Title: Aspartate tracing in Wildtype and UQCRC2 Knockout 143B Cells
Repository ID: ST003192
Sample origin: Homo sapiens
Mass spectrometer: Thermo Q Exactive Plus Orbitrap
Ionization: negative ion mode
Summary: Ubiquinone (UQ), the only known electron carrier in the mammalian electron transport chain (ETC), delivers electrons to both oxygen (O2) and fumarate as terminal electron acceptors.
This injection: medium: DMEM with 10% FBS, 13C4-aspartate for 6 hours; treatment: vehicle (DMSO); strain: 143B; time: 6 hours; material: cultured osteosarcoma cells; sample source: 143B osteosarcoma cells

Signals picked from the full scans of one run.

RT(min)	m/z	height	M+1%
3.18	165.018	4.1e4	-
3.18	99.924	3.3e4	-
3.18	84.950	2.5e4	-
3.18	198.149	2.3e4	-
3.21	125.899	3.5e4	-
3.21	128.070	3.0e4	-
3.23	186.157	3.1e4	-
3.23	167.053	2.8e4	-
3.25	107.035	2.1e5	-
3.25	157.115	8.0e4	-
3.25	118.040	5.9e4	-
3.25	134.035	5.6e4	-
3.25	158.081	5.3e4	-
3.25	130.040	5.2e4	-
3.25	92.024	5.0e4	-
3.25	148.050	4.8e4	-
3.25	150.066	4.1e4	-
3.25	105.044	3.9e4	-
3.25	99.019	3.7e4	-
3.25	95.024	3.7e4	-
3.25	82.040	3.4e4	-
3.25	125.898	3.3e4	-
3.25	136.049	3.0e4	-
3.25	186.077	3.0e4	-
3.25	81.044	2.8e4	-
3.28	91.029	6.1e4	-
3.28	149.060	3.7e4	-
3.28	121.051	3.6e4	-
3.28	143.914	3.5e4	-
3.28	156.138	3.4e4	-
3.28	454.111	3.3e4	-
3.28	99.924	3.2e4	-
3.28	178.902	2.9e4	-
3.28	107.043	2.8e4	-
3.28	187.060	2.4e4	-
3.30	101.023	1.8e5	-
3.30	126.091	3.4e4	-
3.30	130.991	2.7e4	-
3.30	181.122	2.4e4	-
3.30	149.008	2.3e4	-
3.33	144.110	1.4e5	-
3.33	176.038	1.4e5	-
3.33	95.979	4.5e4	-
3.33	114.935	4.0e4	-
3.33	144.073	3.2e4	-
3.33	125.899	3.0e4	-
3.33	244.985	2.6e4	-
3.33	146.027	2.5e4	-
3.35	177.091	3.1e4	-
3.37	194.905	1.1e5	-
3.37	157.129	9.2e4	-
3.37	115.002	3.2e4	-
3.37	150.091	2.6e4	-
3.37	154.094	2.3e4	-
3.40	252.087	5.6e4	20
3.40	172.097	2.6e4	-
3.42	157.115	8.1e4	-
3.42	126.055	3.8e4	-
3.42	150.066	3.2e4	-
3.42	74.992	2.5e4	-
3.42	159.029	2.4e4	-
3.45	130.040	4.5e4	-
3.45	134.035	4.3e4	-
3.45	82.040	2.9e4	-
3.45	152.034	2.7e4	-
3.45	131.089	2.7e4	-
3.47	90.008	2.1e5	-
3.47	125.899	3.7e4	-
3.47	186.077	2.9e4	-
3.47	227.103	2.8e4	-
3.47	124.050	2.6e4	-
3.47	215.092	2.4e4	-
3.49	114.935	5.9e4	-
3.49	118.040	4.6e4	-
3.49	672.614	4.4e4	-
3.49	148.050	3.8e4	-
3.49	105.044	3.1e4	-
3.49	846.585	2.6e4	-
3.52	167.053	2.5e4	-
3.52	113.034	2.5e4	-
3.54	146.965	4.9e4	-
3.54	156.110	3.4e4	-
3.54	93.036	2.7e4	-
3.54	174.120	2.4e4	-
3.54	91.039	2.4e4	-
3.57	98.023	2.0e5	-
3.57	218.103	1.3e5	12
3.57	108.020	4.9e4	-
3.57	125.899	3.4e4	-
3.59	167.978	1.7e5	-
3.59	139.075	1.5e5	-
3.59	121.051	5.1e4	-
3.59	139.039	2.4e4	-
3.62	127.014	3.9e4	-
3.62	142.094	2.7e4	-
3.62	139.112	2.6e4	-
3.62	186.084	2.4e4	-
3.62	178.086	2.4e4	-
3.64	157.115	7.9e4	-
3.64	93.030	3.2e4	-
3.66	79.956	3.4e4	-
3.66	128.070	2.6e4	-
3.66	208.097	2.5e4	-
3.69	114.935	5.4e4	-
3.69	165.091	2.9e4	-
3.69	113.096	2.6e4	-
3.71	85.028	2.1e5	-
3.71	158.128	3.9e4	-
3.71	237.133	2.9e4	-
3.71	99.080	2.7e4	-
3.71	186.121	2.5e4	-
3.74	137.034	7.7e4	-
3.74	350.017	2.6e4	-
3.74	99.019	2.5e4	-
3.74	345.126	3.4e4	-
3.76	169.069	6.8e4	-
3.76	138.055	5.7e4	-
3.76	96.976	2.8e4	-
3.76	93.044	2.8e4	-
3.76	157.186	2.4e4	-
3.78	122.060	4.4e4	-
3.78	108.020	4.2e4	-
3.81	74.992	3.1e4	-
3.81	186.157	3.0e4	-
3.81	251.032	2.9e4	-
3.81	133.086	2.6e4	-
3.81	197.081	2.4e4	-
3.83	125.898	5.1e4	-
3.83	157.132	3.7e4	-
3.83	167.053	2.6e4	-
3.83	97.064	2.6e4	-
3.83	211.097	2.3e4	-
3.86	144.110	1.6e5	-
3.86	130.040	3.0e4	-
3.86	201.076	2.6e4	-
3.88	115.039	2.0e5	-
3.88	157.115	8.2e4	-
3.88	119.034	3.2e4	-
3.90	208.097	2.8e4	-
3.90	91.039	2.7e4	-
3.93	107.035	1.9e5	-
3.93	191.082	9.2e4	-
3.93	152.001	6.9e4	-
3.93	172.957	5.4e4	-
3.93	148.050	5.2e4	-
3.93	150.066	3.6e4	-
3.93	124.050	3.6e4	-
3.93	105.044	3.6e4	-
3.93	82.040	3.2e4	-
3.93	136.050	3.1e4	-
3.93	258.920	2.6e4	-
3.95	355.097	4.0e4	12
3.95	157.057	2.5e4	-
3.98	133.086	2.8e4	-
3.98	172.097	2.7e4	-
3.98	219.983	2.5e4	-
3.98	140.034	2.5e4	-
3.98	191.107	2.4e4	-
3.98	197.081	2.4e4	-
4.00	114.935	5.5e4	-
4.00	116.933	2.8e4	-
4.02	145.013	1.1e5	-
4.02	206.046	7.7e4	-
4.02	108.020	4.2e4	-
4.02	143.914	3.4e4	-
4.02	181.122	2.5e4	-
4.05	377.142	5.9e4	14
4.05	127.002	4.1e4	-
4.05	272.125	3.4e4	-
4.05	111.080	2.8e4	-
4.05	272.018	2.4e4	-
4.07	157.115	7.5e4	-
4.07	154.946	3.9e4	-
4.07	88.003	3.7e4	-
4.07	177.091	3.3e4	-
4.07	195.102	2.8e4	-
4.10	130.040	8.3e4	-
4.10	134.035	6.9e4	-
4.10	118.040	6.7e4	-
4.10	252.087	6.4e4	24
4.10	121.051	6.1e4	-
4.10	164.115	4.8e4	-
4.10	105.044	4.1e4	-
4.10	117.927	3.8e4	-
4.10	150.066	3.7e4	-
4.10	238.870	3.6e4	-
4.10	136.990	3.4e4	-
4.10	184.097	3.0e4	-
4.10	79.956	2.9e4	-
4.12	134.046	8.6e4	-
4.12	90.932	4.9e4	-
4.12	84.989	3.5e4	-
4.12	187.060	3.0e4	-
4.12	198.953	2.9e4	-
4.12	72.008	2.9e4	-
4.15	192.033	1.4e5	-
4.15	125.899	5.0e4	-
4.15	159.029	4.5e4	-
4.15	131.089	3.2e4	-
4.15	139.112	2.8e4	-
